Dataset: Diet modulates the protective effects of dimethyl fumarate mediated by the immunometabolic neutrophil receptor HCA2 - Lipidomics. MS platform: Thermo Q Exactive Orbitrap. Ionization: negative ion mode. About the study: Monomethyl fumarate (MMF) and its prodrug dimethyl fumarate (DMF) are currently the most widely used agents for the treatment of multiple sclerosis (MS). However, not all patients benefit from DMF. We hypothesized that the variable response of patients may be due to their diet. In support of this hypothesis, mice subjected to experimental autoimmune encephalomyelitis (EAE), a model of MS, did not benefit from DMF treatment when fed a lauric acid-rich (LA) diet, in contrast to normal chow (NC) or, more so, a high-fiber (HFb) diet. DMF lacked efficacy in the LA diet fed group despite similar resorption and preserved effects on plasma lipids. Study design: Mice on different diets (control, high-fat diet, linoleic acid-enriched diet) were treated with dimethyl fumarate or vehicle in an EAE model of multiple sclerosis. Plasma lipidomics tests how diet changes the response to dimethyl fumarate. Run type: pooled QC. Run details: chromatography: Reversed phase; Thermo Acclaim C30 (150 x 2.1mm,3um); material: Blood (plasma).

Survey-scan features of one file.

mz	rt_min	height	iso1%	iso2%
936.750	17.80	3.6e4	61	-
736.687	17.86	4.6e4	57	-
743.656	17.89	3.8e4	56	-
680.659	17.92	1.7e5	49	12
726.665	17.92	1.5e5	51	16
836.658	17.92	7.3e4	58	-
716.636	17.92	5.6e4	60	38
793.555	17.95	2.6e5	54	14
810.537	17.95	2.3e5	48	99
762.625	17.95	1.9e5	48	-
783.526	17.95	1.8e5	45	31
708.653	17.95	1.5e5	46	-
1334.247	17.95	1.3e5	84	-
808.615	17.95	1.2e5	57	-
738.664	17.95	1.2e5	50	18
1344.275	17.95	9.9e4	92	51
776.576	17.95	9.8e4	50	63
874.693	17.95	9.0e4	50	18
728.558	17.95	7.3e4	53	102
771.665	17.95	5.1e4	71	37
472.835	17.95	4.7e4	-	-
1337.247	17.95	4.4e4	-	-
776.544	17.98	1.4e5	46	-
942.814	17.98	9.5e4	67	34
1004.772	17.98	8.4e4	73	48
924.710	17.98	6.1e4	47	-
710.669	18.01	8.0e4	31	-
884.723	18.06	8.4e4	58	-
887.728	18.08	6.8e4	59	18
890.690	18.11	6.5e4	59	17
859.669	18.11	4.1e4	60	-
916.708	18.16	1.0e5	55	19
980.777	18.16	5.1e4	62	23
1012.781	18.25	2.7e5	63	-
1080.767	18.25	5.4e4	59	-
650.649	18.31	5.3e5	45	10
686.627	18.31	3.3e5	44	35
713.646	18.31	3.2e5	47	13
1038.794	18.31	6.7e4	71	-
666.645	18.31	3.6e4	53	-
868.745	18.35	8.1e4	61	-
740.682	18.38	9.5e4	60	-
694.676	18.40	9.6e4	49	-
862.615	18.40	6.5e4	53	-
1151.821	18.43	6.2e4	79	30
730.654	18.43	4.0e4	51	37
724.687	18.45	4.5e4	47	-
708.656	18.48	5.0e5	50	13
988.780	18.48	4.9e5	67	28
662.650	18.48	2.8e5	46	13
725.646	18.48	1.8e5	38	11
698.627	18.48	1.8e5	50	35
1056.767	18.48	9.6e4	81	36
1011.820	18.48	6.3e4	63	-
938.760	18.48	5.7e4	56	-
1124.755	18.48	5.2e4	79	43
1192.741	18.48	4.6e4	70	38
1260.728	18.48	3.9e4	77	52
1014.794	18.51	1.5e5	69	-
743.603	18.65	1.4e5	50	-
1010.843	18.65	1.1e5	-	-
666.844	18.65	1.1e5	-	-
394.893	18.65	1.0e5	-	-
964.780	18.65	7.3e4	67	-
378.155	18.65	6.6e4	-	-
544.884	18.65	4.8e4	-	-
694.870	18.65	4.7e4	-	-
673.879	18.68	8.9e4	-	-
991.797	18.68	5.6e4	-	-
809.854	18.68	5.3e4	54	-
861.859	18.68	4.6e4	-	-
916.858	18.68	4.0e4	-	-
1068.803	18.68	3.9e4	-	-
945.680	18.68	3.6e4	-	-
680.662	18.82	1.1e5	44	-
710.672	18.82	7.9e4	46	-
664.666	18.82	3.9e4	-	-
505.502	18.85	9.7e4	37	-
738.704	18.94	8.2e4	52	-
784.710	18.94	4.2e4	54	-
722.673	18.98	1.1e5	45	-
676.666	18.98	5.8e4	44	-
712.644	18.98	3.7e4	53	-
1040.811	19.02	9.1e4	65	-
731.604	19.02	5.5e4	51	-
887.704	19.10	4.5e4	61	-
1012.732	19.15	4.7e4	72	-
648.368	19.20	1.1e5	41	38
658.397	19.20	9.9e4	44	-
820.746	19.20	5.8e4	-	-
705.434	19.20	4.6e4	-	-
1108.898	19.20	4.3e4	78	40
1016.812	19.23	1.7e5	69	45
1042.827	19.23	5.6e4	83	-
1164.962	19.23	4.5e4	81	38
1084.800	19.23	4.0e4	79	50
966.793	19.26	5.5e4	67	26
724.687	19.26	4.9e4	58	-
1136.931	19.26	4.6e4	84	47
768.713	19.30	6.9e4	53	-
722.707	19.30	5.6e4	54	-
1013.825	19.36	4.9e4	75	-
999.725	19.41	3.3e5	70	24
988.729	19.41	6.1e4	-	-
732.462	19.41	5.1e4	-	-
816.835	19.41	4.8e4	-	-
902.841	19.41	4.4e4	-	-
992.813	19.41	4.2e4	77	-
1019.831	19.45	4.7e4	-	-
612.872	19.50	6.8e4	-	-
748.847	19.50	6.6e4	-	-
884.822	19.50	4.4e4	-	-
840.795	19.50	3.8e4	-	-
920.807	19.50	3.8e4	-	-
938.795	19.50	3.7e4	-	-
724.875	19.55	5.4e5	-	-
792.863	19.55	4.1e5	15	6
738.891	19.55	2.9e5	-	-
806.879	19.55	2.3e5	13	-
605.890	19.55	1.1e5	-	-
918.811	19.55	9.8e4	-	-
1078.830	19.55	6.7e4	19	-
632.926	19.55	6.3e4	-	-
716.844	19.55	6.1e4	-	-
1132.802	19.55	5.5e4	28	-
877.841	19.55	4.4e4	-	-
848.867	19.55	4.2e4	-	-
1200.790	19.55	4.2e4	-	-
860.851	19.58	3.0e5	-	-
874.867	19.58	1.8e5	-	-
942.855	19.58	1.5e5	-	-
996.827	19.58	1.5e5	19	-
782.835	19.58	1.5e5	-	-
630.888	19.58	9.4e4	-	-
1064.816	19.58	8.5e4	-	-
741.866	19.58	7.5e4	-	-
834.853	19.58	6.3e4	24	-
762.854	19.58	5.0e4	-	-
1000.814	19.58	4.9e4	-	-
780.879	19.58	4.8e4	-	-
712.891	19.58	4.6e4	-	-
1146.818	19.58	4.5e4	-	-
952.810	19.58	4.2e4	32	-
619.906	19.58	4.1e4	-	-
687.894	19.58	4.0e4	-	-
644.903	19.58	3.8e4	-	-
1024.859	19.58	3.8e4	-	-
646.858	19.63	2.2e5	-	-
698.875	19.63	9.4e4	17	-
734.832	19.63	7.9e4	16	-
766.863	19.63	7.4e4	22	-
680.860	19.63	6.8e4	-	-
802.820	19.63	5.5e4	-	-
784.832	19.63	5.1e4	-	-
626.876	19.63	4.4e4	-	-
905.067	19.63	3.7e4	-	-
714.847	19.67	1.9e5	-	-
676.399	19.67	1.6e5	48	39
686.428	19.67	1.4e5	50	-
704.431	19.67	1.0e5	-	-
598.856	19.67	1.0e5	12	-
714.459	19.67	9.4e4	45	-
820.894	19.67	5.9e4	-	-
742.490	19.67	5.1e4	49	-
700.481	19.67	4.4e4	-	-
768.902	19.67	4.2e4	-	-
770.521	19.67	3.6e4	-	-
850.823	19.71	1.2e5	-	-
862.687	19.71	8.0e4	-	-
864.838	19.71	6.6e4	-	-
888.882	19.71	5.8e4	-	-
1044.842	19.71	4.7e4	71	-
956.871	19.71	4.3e4	-	-
870.807	19.71	4.2e4	-	-
898.831	19.71	4.0e4	-	-
830.844	19.76	5.0e4	-	-
700.914	19.76	4.3e4	-	-
852.820	19.76	3.9e4	-	-
533.531	19.85	7.3e4	-	-
701.102	19.90	7.3e4	-	-
684.918	19.90	7.0e4	-	-
548.943	19.90	6.2e4	-	-
874.793	19.90	4.6e4	41	-
1092.904	19.95	1.2e5	92	46
530.868	19.95	5.4e4	-	-
848.773	19.95	3.8e4	54	-
603.918	19.99	5.4e4	-	-
666.370	19.99	5.3e4	-	-
568.841	19.99	4.6e4	-	-
1118.921	19.99	4.2e4	-	-
636.830	19.99	3.9e4	-	-
1066.891	20.04	8.2e4	73	37
704.819	20.04	4.8e4	-	-
657.891	20.08	8.8e4	-	-
796.850	20.08	8.4e4	-	-
728.861	20.08	8.3e4	-	-
986.799	20.08	7.1e4	-	-
932.826	20.08	6.0e4	-	-
1054.785	20.08	5.9e4	-	-
796.743	20.08	5.3e4	-	-
772.808	20.08	3.9e4	-	-
1119.908	20.13	9.5e4	81	29
725.879	20.13	7.6e4	-	-
752.906	20.13	7.0e4	-	-
837.079	20.13	5.8e4	-	-
671.907	20.17	4.4e4	-	-
521.914	20.22	8.6e4	-	-
1080.903	20.27	4.9e4	66	-
438.098	20.31	4.4e4	-	-
293.176	20.36	1.6e5	21	-
362.167	20.36	1.4e5	-	-
1390.052	20.36	1.0e5	81	34
593.589	20.36	4.2e4	46	-
978.851	20.40	2.8e5	68	-
1120.936	20.40	9.5e4	-	-
952.836	20.45	1.5e5	65	-
497.139	20.45	1.0e5	-	-
429.151	20.45	8.5e4	22	-
902.820	20.45	4.0e4	51	-
409.311	20.45	4.0e4	31	-
534.927	20.50	3.8e5	12	4
316.948	20.50	1.6e5	-	-
954.850	20.50	1.6e5	58	-
311.169	20.50	1.2e5	-	-
1094.920	20.50	1.1e5	-	-
565.127	20.50	9.5e4	25	-
616.930	20.50	8.4e4	13	-
564.937	20.50	6.1e4	-	-
876.801	20.50	5.9e4	41	-
619.905	20.50	4.6e4	-	-
1015.833	20.50	4.5e4	53	-
522.915	20.50	4.3e4	-	-
970.826	20.50	4.2e4	-	-
496.950	20.50	4.1e4	-	-
326.188	20.50	4.1e4	-	-
469.913	20.50	4.1e4	-	-
724.874	20.54	5.0e5	13	5
602.914	20.54	4.8e5	-	-
452.924	20.54	3.4e5	-	-
670.902	20.54	3.3e5	13	-
792.861	20.54	3.2e5	14	-
578.870	20.54	2.6e5	11	36
738.889	20.54	2.5e5	-	-
928.836	20.54	2.5e5	33	-
646.857	20.54	2.1e5	-	-
510.882	20.54	2.1e5	9	32
806.877	20.54	2.0e5	13	-
860.849	20.54	1.9e5	18	-
714.845	20.54	1.7e5	-	-
384.936	20.54	1.5e5	-	-
874.865	20.54	1.3e5	20	-
942.852	20.54	1.2e5	-	-
782.832	20.54	1.1e5	-	-
605.889	20.54	1.0e5	-	-
592.885	20.54	9.9e4	-	-
537.901	20.54	9.9e4	-	-
850.821	20.54	9.3e4	-	-
660.873	20.54	9.1e4	-	-
630.887	20.54	8.9e4	-	-
728.860	20.54	8.7e4	-	-
698.874	20.54	7.7e4	-	-
918.808	20.54	7.6e4	30	34
673.877	20.54	7.4e4	32	-
752.905	20.54	7.4e4	-	-
648.855	20.54	7.1e4	-	-
766.862	20.54	6.8e4	-	-
524.898	20.54	6.5e4	-	-
632.925	20.54	6.4e4	-	-
769.089	20.54	6.4e4	29	-
796.848	20.54	6.1e4	-	-
562.899	20.54	5.7e4	-	-
716.843	20.54	5.6e4	-	-
864.836	20.54	5.6e4	-	-
820.893	20.54	5.5e4	-	-
741.865	20.54	5.4e4	41	-
442.895	20.54	5.3e4	-	-
837.077	20.54	5.2e4	-	-
784.830	20.54	4.7e4	-	-
888.881	20.54	4.5e4	-	-
704.818	20.54	4.4e4	-	-
636.829	20.54	4.4e4	-	-
780.877	20.54	4.3e4	-	-
834.850	20.54	4.3e4	-	-
700.912	20.54	4.2e4	-	-
1000.810	20.54	4.1e4	-	-
809.851	20.54	4.0e4	-	-
945.828	20.54	3.9e4	-	-
712.890	20.54	3.9e4	-	-
644.902	20.54	3.7e4	-	-
1393.870	20.54	3.7e4	82	-
466.939	20.59	1.6e5	-	-
1189.910	20.59	8.8e4	67	-
633.115	20.59	8.4e4	24	-
1257.896	20.59	5.0e4	80	-
1325.882	20.59	4.0e4	91	-
1121.922	20.64	2.8e5	70	30
1033.846	20.64	6.8e4	71	-
1163.895	20.64	6.0e4	71	20
393.172	20.64	3.9e4	-	-
1095.908	20.68	2.1e5	75	28
966.851	20.68	1.2e5	-	-
927.767	20.73	5.5e4	-	-
968.864	20.73	3.9e4	50	-
1053.886	20.77	2.0e5	79	30
1004.866	20.77	7.3e4	72	-
943.855	20.77	3.7e4	-	-
930.851	20.82	1.7e5	63	-
980.867	20.86	4.0e5	71	26
904.836	20.86	9.8e4	60	-
961.788	20.86	7.5e4	-	-
602.914	20.91	4.5e5	12	4
724.874	20.91	4.2e5	13	5
534.926	20.91	3.6e5	-	-
670.902	20.91	2.9e5	12	-
578.869	20.91	2.8e5	9	32
792.861	20.91	2.8e5	14	-
956.867	20.91	2.5e5	60	-
738.890	20.91	2.3e5	-	-
510.882	20.91	2.2e5	7	36
646.857	20.91	2.2e5	-	-
860.849	20.91	1.7e5	16	-
714.845	20.91	1.6e5	-	-
806.877	20.91	1.6e5	15	-
384.935	20.91	1.3e5	-	-
378.153	20.91	1.3e5	40	7
782.833	20.91	1.2e5	-	-
874.865	20.91	1.1e5	-	-
592.885	20.91	9.7e4	-	-
660.873	20.91	9.5e4	-	-
605.889	20.91	9.0e4	-	-
996.824	20.91	8.6e4	-	-
524.897	20.91	8.5e4	-	-
616.930	20.91	8.5e4	-	-
850.820	20.91	8.3e4	-	-
633.114	20.91	8.1e4	-	-
728.861	20.91	7.9e4	-	-
537.901	20.91	7.7e4	-	-
630.887	20.91	7.7e4	-	-
1010.840	20.91	7.3e4	-	-
648.855	20.91	7.1e4	-	-
701.102	20.91	6.8e4	-	-
548.942	20.91	6.7e4	-	-
673.877	20.91	6.5e4	-	-
684.917	20.91	6.2e4	-	-
796.848	20.91	6.1e4	-	-
698.874	20.91	5.7e4	-	-
918.808	20.91	5.5e4	-	-
946.838	20.91	5.5e4	72	-
716.842	20.91	5.5e4	-	-
752.905	20.91	5.5e4	-	-
562.899	20.91	5.3e4	-	-
769.089	20.91	5.3e4	-	-
632.925	20.91	5.1e4	-	-
970.835	20.91	5.0e4	58	39
564.937	20.91	5.0e4	-	-
837.077	20.91	4.9e4	-	-
766.862	20.91	4.9e4	-	-
1064.812	20.91	4.8e4	-	-
820.892	20.91	4.8e4	-	-
864.836	20.91	4.8e4	-	-
442.894	20.91	4.7e4	-	-
741.864	20.91	4.6e4	-	-
636.829	20.91	4.5e4	-	-
1078.829	20.91	4.3e4	-	-
351.135	20.91	4.3e4	-	-
469.913	20.91	4.3e4	-	-
986.795	20.91	4.2e4	-	-
398.951	20.91	4.1e4	-	-
594.882	20.91	4.0e4	-	-
568.840	20.91	4.0e4	-	-
700.912	20.91	3.9e4	-	-
704.818	20.91	3.8e4	-	-
784.829	20.91	3.7e4	-	-
905.064	20.91	3.7e4	-	-
712.890	20.91	3.6e4	-	-
1109.922	20.95	6.4e4	75	-
621.620	20.95	4.6e4	-	-
496.950	20.95	4.0e4	-	-
950.879	20.95	3.8e4	-	-
918.851	21.00	7.8e4	60	27
944.866	21.00	6.5e4	64	-
903.767	21.05	6.7e4	70	-
589.593	21.05	3.9e4	40	-
929.783	21.05	3.6e4	59	-
1191.924	21.09	5.6e4	82	29
1123.937	21.14	2.7e5	73	28
1418.101	21.14	5.6e4	99	55
932.866	21.18	1.9e5	67	-
958.881	21.18	1.7e5	67	-
1097.921	21.18	8.5e4	65	26
527.447	21.18	4.8e4	-	-
649.651	21.32	5.3e4	42	11
946.881	21.32	4.8e4	65	-
602.914	21.41	2.0e5	-	-
656.886	21.41	1.9e5	9	-
724.874	21.41	1.2e5	-	-
578.869	21.41	1.0e5	-	-
670.902	21.41	9.2e4	-	-
510.882	21.41	8.8e4	-	-
960.897	21.41	8.4e4	72	30
